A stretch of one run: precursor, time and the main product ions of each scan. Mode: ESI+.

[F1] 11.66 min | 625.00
98.962:41%
100.076:52%
124.088:31%
133.086:23%
201.047:100%
279.093:94%
283.264:24%
301.077:26%
369.300:21%
399.210:36%
399.308:25%
413.323:38%
427.212:25%
443.334:53%
457.351:49%
479.264:22%
487.359:27%
501.377:29%
524.338:27%
525.350:42%
545.276:18%
598.397:91%
598.899:57%
599.408:20%
603.444:47%
620.411:100%
620.912:54%
621.411:41%

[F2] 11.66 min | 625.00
98.962:39%
100.075:49%
124.087:30%
133.088:21%
201.047:100%
279.094:96%
283.264:20%
301.076:34%
399.211:22%
399.307:25%
413.323:35%
427.213:24%
443.334:48%
457.349:46%
479.266:20%
487.359:32%
501.378:26%
524.342:21%
525.349:32%
545.277:18%
576.383:20%
598.397:90%
598.898:55%
599.399:25%
603.442:44%
620.410:83%
620.911:58%
621.409:42%

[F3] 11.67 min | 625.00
98.962:43%
100.076:50%
124.088:37%
133.087:25%
201.047:97%
229.142:20%
279.094:100%
280.099:20%
283.263:24%
301.076:32%
399.307:25%
413.325:36%
427.213:28%
443.332:51%
457.350:46%
479.263:21%
487.360:35%
501.376:27%
524.342:26%
525.349:28%
576.384:24%
598.396:98%
598.898:64%
599.397:27%
603.442:42%
620.409:100%
620.911:59%
621.406:40%

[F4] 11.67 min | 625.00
98.962:30%
100.076:46%
124.087:32%
133.086:19%
201.047:83%
279.094:78%
301.076:24%
369.300:17%
399.309:23%
413.324:33%
427.212:28%
443.333:43%
457.349:41%
479.264:17%
487.360:25%
501.376:23%
524.341:18%
525.348:20%
531.384:16%
564.610:16%
576.385:27%
598.397:100%
598.898:63%
599.401:24%
603.443:36%
620.410:82%
620.910:39%
621.409:27%

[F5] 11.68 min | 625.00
98.962:30%
100.076:49%
105.071:16%
124.087:28%
133.086:19%
201.046:87%
279.093:81%
283.265:17%
301.076:22%
399.308:19%
413.324:26%
427.212:32%
443.335:39%
457.352:38%
479.265:19%
487.362:29%
501.376:20%
524.338:18%
525.347:25%
576.386:28%
598.397:100%
598.897:57%
599.399:19%
603.443:36%
613.388:18%
620.410:74%
620.912:42%
621.411:30%

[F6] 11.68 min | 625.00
98.962:35%
100.076:48%
124.087:26%
133.087:20%
201.046:78%
279.094:79%
283.263:20%
301.077:26%
399.310:18%
413.324:32%
427.212:32%
443.332:35%
457.350:41%
479.262:18%
487.360:26%
501.377:20%
524.342:19%
525.346:25%
576.387:35%
576.885:18%
598.397:100%
598.900:62%
599.401:28%
603.445:36%
613.388:18%
620.410:63%
620.911:40%
621.408:32%

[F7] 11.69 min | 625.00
98.961:27%
100.076:41%
105.070:18%
124.086:29%
133.086:20%
201.047:84%
279.093:81%
283.264:21%
301.075:24%
369.296:17%
399.309:19%
413.323:31%
427.211:41%
443.335:42%
457.350:42%
479.263:18%
487.361:26%
501.374:25%
525.347:24%
576.382:42%
576.885:24%
598.395:100%
598.898:71%
599.398:24%
603.444:34%
620.409:66%
620.911:41%
621.408:31%

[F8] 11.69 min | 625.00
98.962:34%
100.076:46%
124.088:31%
133.087:18%
201.046:89%
279.094:86%
283.266:21%
301.077:26%
399.308:21%
413.322:27%
427.210:45%
443.332:41%
457.349:44%
479.263:18%
487.360:27%
501.375:21%
525.343:17%
576.382:41%
576.886:26%
591.377:19%
598.396:100%
598.898:63%
599.400:23%
603.444:36%
613.380:20%
620.411:61%
620.911:36%
621.406:29%

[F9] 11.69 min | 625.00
98.962:36%
100.076:49%
105.071:20%
124.087:33%
133.086:23%
201.047:90%
279.094:94%
283.263:20%
301.077:23%
399.308:19%
413.325:30%
427.212:46%
443.335:50%
457.350:42%
487.359:25%
501.376:24%
525.350:26%
559.421:21%
576.386:61%
576.886:33%
591.372:28%
598.396:100%
598.897:62%
599.399:27%
603.444:31%
613.387:27%
620.410:58%
620.911:38%

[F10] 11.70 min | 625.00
98.962:32%
100.076:39%
105.071:23%
124.087:24%
133.087:20%
201.046:77%
279.093:83%
301.077:23%
399.308:18%
413.324:27%
427.213:50%
443.334:36%
457.350:33%
487.361:26%
501.377:21%
525.349:19%
559.420:20%
576.385:58%
576.885:33%
591.376:25%
598.396:100%
598.898:50%
599.397:21%
603.445:23%
613.390:23%
620.411:45%
620.911:27%
621.410:22%

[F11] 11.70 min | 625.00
98.962:43%
100.076:39%
124.087:32%
133.087:23%
201.047:85%
279.093:81%
283.264:22%
301.076:22%
413.324:28%
427.210:54%
443.335:41%
457.348:33%
487.361:30%
501.378:26%
525.347:22%
554.373:28%
559.420:26%
569.360:27%
576.383:63%
576.883:39%
577.386:20%
591.375:29%
598.395:100%
598.898:54%
599.398:28%
620.411:49%
620.910:26%
621.405:25%

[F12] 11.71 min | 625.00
98.962:36%
100.076:47%
105.070:26%
124.088:37%
201.047:92%
279.093:99%
283.264:28%
301.077:30%
413.323:32%
427.211:71%
443.334:39%
457.350:45%
487.360:28%
501.376:26%
509.346:24%
525.345:26%
554.372:35%
559.418:28%
569.360:36%
576.384:84%
576.885:45%
577.388:27%
591.374:34%
598.397:100%
598.897:53%
599.399:26%
620.408:41%
620.909:25%

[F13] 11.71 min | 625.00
98.962:38%
100.076:49%
105.070:25%
124.087:31%
133.087:23%
201.047:100%
279.094:92%
283.264:25%
301.076:26%
399.309:21%
413.324:32%
427.211:62%
443.334:42%
457.351:40%
487.359:27%
501.375:23%
509.346:22%
547.346:26%
554.369:42%
554.872:24%
559.416:28%
569.360:28%
576.384:88%
576.885:49%
591.376:29%
598.395:85%
598.898:54%
620.410:32%

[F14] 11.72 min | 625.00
98.962:34%
100.076:47%
105.071:26%
124.088:35%
133.086:21%
201.047:96%
279.094:94%
283.264:27%
301.077:29%
399.308:22%
413.324:27%
427.210:60%
443.335:42%
457.351:36%
487.360:26%
501.377:26%
547.346:35%
554.371:52%
554.872:28%
559.418:29%
569.362:32%
576.384:100%
576.885:53%
577.389:27%
598.395:69%
598.897:54%
599.400:21%
620.410:30%

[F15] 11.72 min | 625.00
98.962:29%
100.076:41%
105.070:23%
124.087:28%
133.087:21%
201.047:87%
279.094:82%
283.263:27%
301.077:21%
399.308:20%
413.323:26%
427.212:65%
443.334:34%
457.349:34%
487.362:26%
501.379:20%
525.332:23%
547.345:28%
554.371:51%
554.872:32%
559.419:30%
576.384:100%
576.884:52%
577.385:25%
598.396:66%
598.898:38%
599.399:19%
620.409:24%

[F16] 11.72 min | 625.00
98.962:32%
100.076:43%
105.070:23%
124.087:30%
133.085:19%
201.046:87%
279.093:88%
283.264:26%
301.076:25%
309.280:22%
399.307:19%
413.323:26%
427.212:70%
443.333:35%
457.349:38%
487.361:25%
501.375:21%
525.335:39%
547.347:28%
554.370:71%
554.872:41%
559.418:35%
576.382:100%
576.884:61%
577.388:25%
598.396:61%
598.900:40%
620.409:21%

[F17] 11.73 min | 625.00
98.962:31%
100.076:42%
105.070:25%
124.087:26%
133.087:22%
201.047:91%
279.094:91%
283.265:24%
301.076:23%
309.279:23%
399.309:22%
413.324:25%
427.213:68%
443.334:37%
457.350:37%
487.359:26%
501.375:23%
525.333:31%
547.348:29%
554.370:81%
554.872:43%
559.418:41%
576.384:100%
576.885:58%
577.385:31%
598.395:56%
598.898:31%
620.412:20%

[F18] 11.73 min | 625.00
98.962:27%
100.077:40%
105.070:24%
124.088:29%
133.087:17%
201.047:70%
279.094:73%
283.265:25%
301.077:20%
309.280:21%
413.323:21%
427.211:53%
443.333:32%
457.349:30%
487.360:22%
501.378:20%
503.320:17%
525.335:37%
547.345:19%
554.370:92%
554.872:48%
555.372:17%
559.419:37%
576.383:100%
576.884:56%
577.385:25%
598.395:44%
598.899:29%

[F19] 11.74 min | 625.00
98.962:25%
100.076:35%
105.070:24%
124.088:23%
133.086:17%
201.046:74%
279.094:77%
283.263:20%
301.076:19%
309.280:27%
399.309:18%
413.325:22%
427.211:58%
443.336:30%
457.350:32%
487.360:24%
501.378:17%
503.321:22%
525.336:30%
554.371:100%
554.873:54%
555.372:18%
559.418:40%
576.383:99%
576.884:58%
577.385:23%
598.395:32%
598.900:19%

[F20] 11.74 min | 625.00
98.962:22%
100.076:25%
105.070:20%
124.087:21%
133.086:17%
201.046:48%
279.093:53%
283.265:17%
301.076:16%
309.279:22%
413.323:14%
427.210:49%
443.333:22%
457.349:26%
487.361:18%
503.317:21%
525.337:21%
546.357:15%
554.370:100%
554.872:54%
555.373:21%
559.417:35%
576.384:85%
576.885:52%
577.387:24%
598.396:28%
598.897:19%
602.367:17%

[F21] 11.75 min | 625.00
98.962:21%
100.076:28%
105.071:19%
124.087:17%
133.086:15%
201.046:50%
279.093:48%
283.264:16%
309.280:27%
399.308:14%
413.324:17%
427.212:41%
443.334:22%
457.348:22%
487.360:19%
501.378:14%
503.320:16%
525.340:16%
554.370:100%
554.871:62%
555.374:23%
559.418:32%
576.383:80%
576.885:49%
577.387:17%
598.397:21%
598.897:13%
602.364:22%

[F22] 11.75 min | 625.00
98.962:16%
100.076:21%
105.070:16%
124.087:14%
133.086:11%
201.046:40%
279.093:46%
283.263:15%
284.294:15%
301.077:13%
309.279:24%
399.307:12%
413.323:15%
427.211:38%
443.334:18%
457.349:17%
481.306:11%
487.360:14%
554.370:100%
554.871:56%
555.374:21%
559.417:24%
576.382:67%
576.885:36%
577.389:15%
598.396:14%
602.363:24%
602.862:13%

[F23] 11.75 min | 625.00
98.962:12%
100.076:21%
105.070:13%
124.087:11%
133.087:11%
201.046:42%
279.094:46%
283.264:13%
284.296:29%
301.075:11%
309.280:22%
413.323:14%
427.212:31%
443.335:15%
457.350:18%
487.361:12%
501.376:10%
554.371:100%
554.872:62%
555.373:21%
559.419:21%
576.384:58%
576.886:35%
577.386:14%
580.352:15%
598.396:13%
602.362:30%
602.864:19%

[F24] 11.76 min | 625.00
98.962:13%
100.076:16%
105.070:13%
124.088:11%
201.047:31%
279.094:31%
283.264:10%
284.295:56%
285.299:9%
309.280:24%
413.323:10%
427.211:25%
443.333:13%
457.348:14%
487.362:11%
554.370:100%
554.872:60%
555.373:20%
559.418:17%
576.384:51%
576.885:30%
577.384:13%
580.351:20%
580.853:12%
598.396:9%
602.363:34%
602.863:20%
603.368:8%

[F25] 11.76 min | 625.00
98.962:9%
100.076:15%
105.070:11%
124.087:12%
201.046:28%
279.094:32%
284.295:86%
285.298:15%
301.076:9%
309.279:19%
427.210:24%
443.336:13%
457.351:11%
487.360:10%
524.339:9%
554.370:100%
554.872:57%
555.372:19%
558.337:10%
559.419:14%
576.383:39%
576.885:29%
577.386:12%
580.349:22%
580.849:13%
598.396:9%
602.362:37%
602.864:22%

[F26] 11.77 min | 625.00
98.962:8%
100.076:12%
105.070:9%
124.087:8%
201.047:20%
279.093:23%
283.264:7%
284.295:100%
285.298:18%
309.279:16%
413.323:8%
427.210:18%
443.333:10%
457.351:10%
487.360:7%
554.370:83%
554.872:50%
555.373:16%
558.337:10%
559.418:11%
576.383:31%
576.886:19%
577.387:8%
580.350:23%
580.851:14%
602.362:28%
602.863:17%
603.367:7%

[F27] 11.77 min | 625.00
98.961:5%
100.076:8%
105.070:5%
124.087:5%
201.047:14%
279.093:14%
283.265:5%
284.295:100%
285.298:17%
309.278:12%
427.211:12%
443.332:7%
457.350:7%
487.361:6%
554.370:66%
554.872:38%
555.373:14%
558.337:11%
558.838:6%
559.418:6%
576.384:22%
576.884:13%
580.349:18%
580.852:13%
581.355:5%
602.363:24%
602.864:14%
603.364:5%

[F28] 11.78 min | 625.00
98.962:5%
100.076:8%
105.071:6%
124.087:5%
201.046:12%
279.094:13%
284.295:100%
285.299:18%
309.279:11%
427.210:10%
443.334:6%
457.349:6%
487.360:5%
536.324:5%
554.370:66%
554.872:38%
555.373:14%
558.338:12%
558.839:8%
559.418:5%
576.384:17%
576.885:11%
577.390:5%
580.349:19%
580.851:12%
581.353:5%
602.362:19%
602.864:12%

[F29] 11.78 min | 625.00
98.961:4%
100.076:7%
105.071:6%
124.087:5%
201.047:15%
279.094:16%
283.263:5%
284.295:100%
285.298:17%
309.279:11%
413.324:5%
427.211:10%
443.335:6%
457.349:5%
487.360:5%
536.324:6%
554.370:74%
554.872:41%
555.373:13%
558.338:16%
558.838:8%
559.418:5%
576.384:17%
576.886:10%
580.349:18%
580.851:12%
602.363:16%
602.865:9%

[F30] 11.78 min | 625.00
98.962:6%
100.075:8%
105.070:7%
201.046:19%
279.094:16%
283.264:6%
284.295:100%
285.299:19%
309.278:12%
427.210:12%
443.334:7%
457.349:6%
487.361:6%
515.392:5%
536.323:10%
554.370:87%
554.872:53%
555.372:17%
558.337:19%
558.838:11%
559.416:5%
576.382:16%
576.885:11%
580.349:21%
580.852:13%
589.301:5%
602.362:12%
602.864:7%

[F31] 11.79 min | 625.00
98.962:5%
100.076:8%
105.070:8%
201.047:15%
279.094:15%
283.263:6%
284.295:80%
285.298:14%
309.280:13%
427.212:12%
443.334:7%
457.350:6%
487.361:6%
515.394:6%
536.323:13%
536.822:6%
554.370:100%
554.872:58%
555.373:19%
558.338:21%
558.839:12%
576.384:16%
576.885:9%
580.349:18%
580.852:11%
589.300:5%
602.362:8%
602.865:5%

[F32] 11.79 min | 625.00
98.961:6%
100.076:8%
105.070:6%
124.087:6%
133.086:6%
201.046:13%
279.094:14%
283.263:6%
284.295:52%
285.298:9%
309.279:11%
427.210:9%
443.334:6%
487.360:6%
514.310:7%
515.392:6%
536.323:12%
536.824:8%
554.370:100%
554.872:58%
555.374:20%
558.337:18%
558.837:9%
576.384:15%
576.885:8%
580.349:12%
580.852:7%
589.301:6%

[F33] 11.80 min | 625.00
98.962:5%
100.076:7%
105.071:7%
124.087:6%
201.046:17%
279.094:16%
283.263:6%
284.295:29%
309.279:9%
413.324:5%
427.210:10%
443.333:6%
457.349:6%
487.359:6%
514.310:6%
515.393:5%
536.323:12%
536.825:7%
554.370:100%
554.872:60%
555.372:19%
555.875:5%
558.336:13%
558.838:7%
576.384:12%
576.884:7%
580.350:8%
589.300:6%

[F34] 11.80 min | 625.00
98.962:5%
100.076:7%
105.070:7%
117.091:5%
201.047:17%
279.093:16%
283.264:6%
284.294:15%
301.075:5%
309.279:9%
427.211:9%
443.334:6%
457.349:6%
487.361:6%
514.312:7%
515.391:6%
536.324:11%
536.825:6%
554.370:100%
554.872:57%
555.373:20%
555.875:5%
558.338:10%
558.836:6%
573.470:6%
576.384:10%
576.888:6%
589.300:7%

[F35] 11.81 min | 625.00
98.961:5%
100.076:8%
105.070:6%
117.091:4%
124.088:5%
201.047:15%
279.093:14%
283.263:7%
284.295:8%
301.075:5%
309.280:7%
427.212:9%
443.335:6%
457.349:5%
487.359:6%
514.311:7%
515.392:6%
536.323:9%
536.828:4%
554.370:100%
554.872:62%
555.373:21%
555.875:5%
558.338:6%
573.471:15%
576.382:9%
576.885:5%
589.299:9%

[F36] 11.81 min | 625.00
98.962:5%
100.076:7%
105.070:6%
117.091:5%
124.086:5%
133.087:4%
201.047:12%
279.094:12%
283.264:6%
301.077:4%
309.278:7%
427.212:8%
443.333:6%
457.351:6%
487.360:7%
514.313:7%
515.390:5%
536.324:6%
554.370:100%
554.872:62%
555.373:21%
555.875:6%
573.471:23%
574.474:7%
576.385:7%
576.886:4%
589.300:9%
608.331:5%

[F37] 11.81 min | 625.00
98.962:4%
100.076:6%
105.071:6%
117.091:4%
124.087:4%
133.086:4%
201.047:15%
228.232:6%
279.094:16%
283.264:6%
301.076:5%
309.279:7%
427.211:6%
443.333:6%
457.349:5%
487.358:6%
514.311:4%
515.391:6%
554.370:100%
554.872:58%
555.373:20%
555.874:5%
573.470:28%
574.474:10%
576.387:7%
576.884:4%
589.300:9%
608.330:5%

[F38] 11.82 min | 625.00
98.962:5%
100.076:7%
105.070:6%
117.091:5%
124.087:4%
133.086:4%
201.046:14%
228.233:8%
279.094:15%
283.263:6%
301.076:5%
309.280:7%
310.310:5%
427.211:5%
443.334:6%
457.349:5%
487.361:6%
515.390:6%
554.370:100%
554.872:59%
555.372:20%
555.872:5%
573.471:30%
574.474:9%
576.384:5%
589.299:8%
608.331:5%
608.833:4%

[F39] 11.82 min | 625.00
98.961:4%
100.076:6%
105.070:6%
117.092:4%
124.087:5%
201.046:15%
228.232:9%
279.093:14%
283.263:6%
301.076:5%
309.279:8%
310.310:5%
427.211:5%
443.334:5%
457.350:5%
487.361:6%
515.392:5%
554.370:100%
554.871:57%
555.372:20%
555.873:5%
573.471:25%
574.473:7%
576.386:5%
577.377:5%
587.412:4%
589.298:7%
608.330:6%

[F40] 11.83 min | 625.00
100.076:6%
105.070:6%
117.092:4%
124.087:5%
133.086:4%
201.047:12%
228.232:8%
279.094:12%
283.263:6%
309.280:8%
310.309:5%
411.308:4%
427.211:4%
443.335:5%
455.335:5%
487.360:6%
515.392:6%
554.370:100%
554.872:60%
555.373:22%
555.873:6%
573.472:18%
574.475:5%
586.317:4%
587.414:4%
589.299:6%
608.332:5%
608.834:4%

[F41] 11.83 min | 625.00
100.076:7%
105.070:6%
117.091:4%
124.087:4%
133.087:4%
201.046:12%
228.232:6%
279.094:11%
283.264:6%
309.279:8%
310.309:4%
443.335:6%
455.335:6%
457.348:5%
487.358:5%
499.360:4%
515.391:6%
554.370:100%
554.871:58%
555.371:21%
555.873:5%
573.471:10%
577.374:5%
587.412:5%
589.300:5%
604.380:6%
604.878:4%
608.330:4%

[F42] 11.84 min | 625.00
100.076:6%
105.070:6%
124.087:5%
133.086:4%
201.046:12%
228.232:5%
279.093:13%
283.263:5%
309.279:10%
443.334:6%
455.333:6%
457.347:5%
487.359:6%
499.360:5%
515.392:6%
543.384:5%
554.370:100%
554.871:61%
555.372:24%
555.870:6%
573.469:6%
577.377:4%
582.364:4%
586.317:4%
587.413:4%
589.299:5%
604.378:9%
604.878:6%

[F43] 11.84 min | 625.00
98.961:4%
100.076:5%
105.069:5%
117.092:4%
124.087:4%
201.047:13%
279.093:13%
283.264:4%
309.279:11%
443.333:6%
455.334:6%
457.349:4%
471.365:4%
487.360:5%
499.358:6%
515.391:6%
543.384:5%
547.305:4%
554.370:100%
554.872:61%
555.371:23%
555.872:6%
582.365:8%
582.868:4%
589.299:4%
604.378:14%
604.880:7%
608.331:4%

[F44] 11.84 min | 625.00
100.076:6%
105.070:5%
124.087:4%
133.086:5%
201.046:12%
279.094:13%
309.279:12%
413.324:4%
443.334:5%
455.334:5%
457.349:5%
471.364:4%
487.356:4%
499.360:6%
515.390:6%
543.386:4%
547.304:4%
554.370:100%
554.872:59%
555.371:23%
555.871:5%
582.366:12%
582.866:6%
589.301:4%
604.378:16%
604.880:10%
605.383:5%
608.332:5%

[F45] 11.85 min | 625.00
100.076:6%
105.070:4%
124.087:5%
133.087:5%
201.047:15%
279.094:15%
301.077:4%
309.279:14%
443.335:5%
457.349:5%
471.366:5%
487.361:5%
499.363:5%
515.393:8%
554.370:100%
554.871:60%
555.371:21%
555.871:6%
560.352:7%
582.365:17%
582.866:10%
583.368:4%
589.296:4%
604.378:19%
604.880:12%
605.383:6%
608.331:6%
608.833:4%

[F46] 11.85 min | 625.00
98.962:4%
100.076:6%
105.070:5%
133.087:5%
201.046:14%
279.094:14%
309.279:16%
443.335:5%
457.350:4%
471.365:7%
487.360:5%
515.391:8%
554.370:100%
554.872:57%
555.373:23%
555.872:6%
559.132:7%
560.351:12%
560.854:7%
582.365:25%
582.867:13%
583.369:5%
589.302:5%
604.376:20%
604.881:13%
605.382:5%
608.330:6%
608.833:4%

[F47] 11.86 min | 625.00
100.076:7%
124.087:5%
133.087:5%
201.047:15%
279.094:14%
309.279:20%
443.334:6%
457.348:5%
471.366:9%
487.361:5%
515.391:8%
538.338:7%
554.370:100%
554.872:61%
555.372:22%
555.872:5%
559.131:16%
560.132:7%
560.351:20%
560.853:11%
582.364:30%
582.867:19%
583.368:7%
604.378:23%
604.879:12%
605.381:5%
608.331:9%
608.833:6%

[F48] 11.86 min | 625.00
100.076:8%
124.087:5%
201.047:14%
279.093:14%
309.279:21%
443.333:6%
457.350:5%
471.366:10%
515.392:10%
517.335:5%
538.338:10%
538.841:6%
554.371:100%
554.872:58%
555.373:20%
559.131:32%
560.133:16%
560.353:32%
560.854:17%
561.130:11%
561.356:6%
582.365:35%
582.868:20%
583.368:8%
604.378:18%
604.880:10%
608.332:9%
608.832:6%

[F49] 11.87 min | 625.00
100.075:6%
201.046:13%
279.093:13%
309.279:24%
443.332:6%
457.349:5%
471.365:12%
515.391:9%
517.334:7%
538.339:18%
538.842:10%
554.370:100%
554.872:59%
555.372:19%
559.130:59%
560.132:29%
560.352:36%
560.854:22%
561.130:22%
561.355:9%
562.131:6%
582.365:34%
582.866:21%
583.368:7%
604.377:11%
604.881:8%
608.332:9%
608.831:6%

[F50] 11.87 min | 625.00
100.076:7%
201.046:14%
267.001:9%
279.094:14%
281.051:7%
309.279:26%
355.070:7%
471.365:12%
515.392:10%
516.326:7%
517.335:8%
538.339:26%
538.841:14%
539.343:7%
554.370:94%
554.872:54%
555.374:18%
559.131:100%
560.132:45%
560.353:44%
560.854:26%
561.130:33%
561.357:10%
562.130:10%
582.366:29%
582.868:18%
604.378:8%
608.332:7%

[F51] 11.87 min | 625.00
100.077:5%
201.046:11%
207.033:5%
266.999:9%
279.094:10%
281.051:8%
309.279:19%
355.070:8%
471.364:8%
515.391:8%
516.326:8%
516.827:5%
517.336:7%
538.339:25%
538.841:13%
539.343:5%
554.370:60%
554.872:36%
555.374:11%
559.131:100%
560.131:47%
560.353:32%
560.854:19%
561.130:34%
561.358:7%
562.129:12%
582.364:15%
582.866:8%

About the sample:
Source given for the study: cover crops
Run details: material: root exudate; setting: hydroponic; method: UPLC T3 column, positive mode, Q-TOF DIA
Study: CoverCrop RootExudates LCMS/MS DIA
Repository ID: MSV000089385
